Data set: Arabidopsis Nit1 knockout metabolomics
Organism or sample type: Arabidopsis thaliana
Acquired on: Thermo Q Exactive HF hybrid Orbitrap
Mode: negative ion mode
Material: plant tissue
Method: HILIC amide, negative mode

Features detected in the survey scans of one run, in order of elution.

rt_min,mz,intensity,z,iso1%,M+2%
3.92,257.028,3.9e5,-,-,-
3.92,243.881,3.2e5,-,-,-
3.92,321.058,2.8e5,-,-,-
3.92,187.941,2.2e5,-,-,-
3.94,132.867,1.1e6,-,-,-
3.94,235.918,4.3e5,-,-,-
3.95,153.868,3.6e5,-,-,-
3.95,149.045,3.5e5,-,-,-
3.95,288.966,2.5e5,-,-,-
3.95,202.018,2.3e5,-,-,-
3.96,117.020,2.9e6,-,-,-
3.96,277.861,1.9e6,-,-,-
3.96,273.002,5.9e5,-,-,-
3.96,241.884,5.1e5,-,-,-
3.96,281.855,4.8e5,-,-,-
3.96,141.867,3.8e5,-,-,-
3.96,377.109,3.0e5,1,10,-
3.96,291.055,2.8e5,-,-,-
3.96,189.076,2.7e5,-,-,-
3.96,113.023,2.4e5,-,-,-
3.96,309.047,7.0e5,-,-,-
3.96,240.036,4.0e5,-,-,-
3.96,206.915,3.1e5,-,-,-
3.96,104.034,2.3e5,-,-,-
3.96,155.865,2.3e5,-,-,-
3.99,243.064,3.4e5,-,-,-
4.00,187.860,3.1e6,1,3,64
4.00,191.855,3.7e5,-,-,-
4.00,143.864,2.4e5,-,-,-
4.01,175.060,5.9e5,-,-,-
4.01,213.017,2.3e5,-,-,-
4.02,118.022,2.5e6,-,-,-
4.02,364.089,8.5e5,1,15,-
4.02,167.045,2.7e5,-,-,-
4.03,100.003,2.1e6,-,-,-
4.03,100.932,1.4e6,-,-,-
4.03,133.050,3.1e5,-,-,-
4.03,185.865,2.5e5,-,-,-
4.03,146.965,1.7e6,-,-,-
4.03,129.018,1.4e6,-,-,-
4.03,162.939,1.1e6,-,-,-
4.03,132.867,9.1e5,-,-,-
4.03,161.081,7.3e5,-,-,-
4.03,231.932,6.8e5,-,-,-
4.03,255.822,5.9e5,-,-,-
4.03,404.069,2.4e5,-,-,-
4.04,199.805,2.9e6,1,2,-
4.04,147.065,2.2e6,1,7,-
4.04,181.071,4.2e5,-,-,-
4.04,337.070,3.6e5,-,-,-
4.05,257.819,5.4e5,-,-,-
4.05,237.044,3.6e5,-,-,-
4.06,114.019,5.9e5,-,-,-
4.06,91.003,1.7e6,-,-,-
4.10,100.003,1.7e6,-,-,-
4.10,322.094,4.1e5,-,-,-
4.10,388.053,3.5e5,1,18,-
4.10,347.099,2.8e6,1,16,3
4.10,350.037,1.4e6,1,12,3
4.10,115.003,1.1e6,-,-,-
4.10,177.040,1.1e6,1,10,16
4.10,162.939,8.5e5,-,-,-
4.10,146.938,6.1e5,-,-,-
4.10,133.050,6.0e5,-,-,-
4.10,186.113,4.1e5,1,11,-
4.10,387.167,3.0e5,1,27,-
4.11,99.008,1.4e6,-,-,-
4.13,195.033,4.3e5,1,9,-
4.13,116.927,4.1e5,-,-,-
4.14,91.002,1.9e6,-,-,-
4.14,74.990,2.1e5,-,-,-
4.14,72.992,2.0e6,-,-,-
4.14,71.013,7.8e5,-,-,-
4.14,114.018,6.7e5,-,-,-
4.14,190.928,6.7e5,-,-,-
4.14,387.130,5.8e5,1,24,-
4.14,85.028,5.8e5,-,-,-
4.15,351.862,6.5e5,-,-,-
4.15,317.882,3.1e5,-,-,-
4.17,83.013,6.8e5,-,-,-
4.17,128.958,2.6e5,-,-,-
4.17,100.003,2.6e6,-,-,-
4.17,132.867,1.5e6,-,-,-
4.17,243.051,1.4e6,1,11,-
4.17,160.841,1.1e6,-,-,-
4.17,162.838,1.1e6,-,-,-
4.17,114.019,9.5e5,-,-,-
4.17,253.039,8.0e5,1,12,9
4.17,353.859,6.3e5,-,-,-
4.17,189.076,5.5e5,-,-,-
4.17,315.885,5.0e5,-,-,-
4.17,151.003,4.5e5,-,-,-
4.17,136.862,3.8e5,-,-,-
4.17,164.835,3.2e5,-,-,-
4.18,292.031,2.1e6,-,-,-
4.18,134.864,8.5e5,-,-,-
4.18,323.018,5.3e5,-,-,-
4.18,140.985,3.3e5,-,-,-
4.19,103.002,1.1e6,-,-,-
4.20,91.002,2.0e6,-,-,-
4.20,254.028,5.2e5,-,-,-
4.21,72.992,1.6e6,-,-,-
4.21,227.019,4.2e5,-,-,-
4.21,253.944,3.9e5,-,-,-
4.21,263.041,3.3e5,-,-,-
4.21,240.997,2.5e5,-,-,-
4.21,293.035,2.3e5,-,-,-
4.23,130.022,2.0e6,-,-,-
4.23,254.003,5.3e5,-,-,-
4.23,169.013,3.0e5,-,-,-
4.23,238.009,2.3e5,-,-,-
4.23,60.992,2.3e5,-,-,-
4.24,101.023,2.2e6,-,-,-
4.24,94.029,3.1e5,-,-,-
4.24,272.935,2.7e5,-,-,-
4.24,331.948,2.5e5,-,-,-
4.24,257.023,2.3e5,-,-,-
4.25,223.046,1.3e6,-,-,-
4.25,96.992,2.8e5,-,-,-
4.25,213.017,2.8e5,-,-,-
4.25,217.071,2.6e5,-,-,-
4.25,581.189,2.2e5,-,-,-
4.25,73.028,1.7e6,-,-,-
4.25,89.023,1.7e6,-,-,-
4.25,182.969,5.5e5,-,-,-
4.25,351.057,3.7e5,-,-,-
4.25,185.008,2.6e5,-,-,-
4.25,182.045,2.5e5,-,-,-
4.25,172.384,2.2e5,-,-,-
4.26,124.987,1.6e6,-,-,-
4.26,63.503,8.9e5,-,-,-
4.26,86.756,7.4e5,-,-,-
4.26,116.927,7.4e5,-,-,-
4.26,361.151,6.6e5,-,-,-
4.26,63.505,5.4e5,-,-,-
4.26,320.063,5.3e5,-,-,-
4.26,409.099,4.7e5,-,-,-
4.26,390.037,4.6e5,-,-,-
4.26,245.007,3.9e5,-,-,-
4.26,86.758,3.9e5,-,-,-
4.26,503.197,3.7e5,-,-,-
4.26,166.995,3.4e5,-,-,-
4.26,229.056,3.3e5,-,-,-
4.26,135.029,2.8e5,-,-,-
4.26,469.082,2.7e5,-,-,-
4.26,215.019,2.7e5,-,-,-
4.27,147.029,2.6e6,1,4,-
4.27,391.033,1.9e6,1,8,-
4.27,80.915,1.5e6,-,-,-
4.27,275.041,1.4e6,1,11,-
4.27,309.047,1.3e6,-,-,-
4.27,516.152,9.4e5,-,-,-
4.27,183.999,9.3e5,-,-,-
4.27,353.052,7.2e5,-,-,-
4.27,88.987,6.8e5,-,-,-
4.27,299.114,6.0e5,-,-,-
4.27,174.015,4.4e5,-,-,-
4.27,373.022,4.4e5,-,-,-
4.27,189.003,4.1e5,-,-,-
4.27,228.051,4.0e5,-,-,-
4.27,517.211,3.9e5,-,-,-
4.27,447.959,3.9e5,-,-,-
4.27,248.024,3.4e5,-,-,-
4.27,228.980,3.4e5,-,-,-
4.28,101.023,2.9e6,1,5,-
4.28,78.917,2.4e6,-,-,-
4.28,115.003,2.0e6,-,-,-
4.28,72.992,1.8e6,-,-,-
4.28,287.005,1.3e6,1,13,-
4.28,400.945,1.3e6,1,9,-
4.28,306.047,1.2e6,-,-,-
4.28,178.815,1.0e6,-,-,-
4.28,837.484,9.2e5,1,42,-
4.28,127.003,8.1e5,-,-,-
4.28,281.052,8.1e5,-,-,-
4.28,159.029,6.9e5,-,-,-
4.28,290.945,5.4e5,-,-,-
4.28,61.978,4.9e5,-,-,-
4.28,91.259,3.0e5,-,-,-
4.28,228.929,2.9e5,-,-,-
4.28,339.093,1.0e6,-,-,-
4.28,259.119,9.8e5,-,-,-
4.28,817.514,5.9e5,-,-,-
4.28,68.997,5.5e5,-,-,-
4.28,176.817,5.2e5,-,-,-
4.28,180.812,5.1e5,-,-,-
4.28,67.018,4.9e5,-,-,-
4.28,325.078,4.6e5,-,-,-
4.28,130.997,4.4e5,-,-,-
4.28,303.036,4.3e5,-,-,-
4.30,193.023,2.1e5,-,-,-
4.30,206.789,9.4e5,-,-,-
4.31,204.791,5.9e5,-,-,-
4.31,143.034,4.7e5,-,-,-
4.31,208.786,4.6e5,-,-,-
4.31,128.992,2.8e5,-,-,-
4.31,226.936,2.4e5,-,-,-
4.32,83.013,3.3e6,-,-,-
4.32,250.739,1.5e6,-,-,-
4.32,67.736,1.4e6,-,-,-
